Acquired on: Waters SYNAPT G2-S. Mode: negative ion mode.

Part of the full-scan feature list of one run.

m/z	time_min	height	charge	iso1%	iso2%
239.067	3.70	2.4e2	-	-	-
613.397	3.70	2.4e2	-	-	-
585.365	3.70	2.2e2	-	-	-
492.344	3.70	2.2e2	-	-	-
492.358	3.70	2.1e2	-	-	-
201.994	3.70	2.1e2	-	-	-
397.158	3.70	1.9e2	-	-	-
222.040	3.70	1.9e2	-	-	-
1065.646	3.70	1.9e2	-	-	-
295.182	3.70	1.8e2	-	-	-
281.103	3.70	1.8e2	-	-	-
383.148	3.70	1.7e2	-	-	-
333.208	3.70	1.7e2	-	-	-
278.139	3.70	1.6e2	-	-	-
296.045	3.70	1.4e2	-	-	-
237.109	3.70	1.4e2	-	-	-
402.163	3.70	1.4e2	-	-	-
379.216	3.70	1.2e2	-	-	-
341.270	3.75	2.8e2	-	-	-
267.156	3.75	2.3e2	-	-	-
485.348	3.75	2.3e2	-	-	-
349.241	3.75	2.2e2	-	-	-
239.093	3.75	1.9e2	-	-	-
196.062	3.75	1.9e2	-	-	-
267.196	3.75	1.9e2	-	-	-
311.223	3.75	1.8e2	-	-	-
229.953	3.75	1.8e2	-	-	-
441.202	3.75	1.7e2	-	-	-
134.895	3.75	1.6e2	-	-	-
544.311	3.75	1.6e2	-	-	-
433.334	3.75	1.5e2	-	-	-
411.323	3.75	1.5e2	-	-	-
968.667	3.75	1.3e2	-	-	-
391.253	3.80	2.7e2	-	-	-
336.230	3.80	2.3e2	-	-	-
310.929	3.80	2.3e2	-	-	-
383.317	3.80	2.0e2	-	-	-
295.157	3.80	2.0e2	-	-	-
285.243	3.80	2.0e2	-	-	-
181.008	3.80	1.8e2	-	-	-
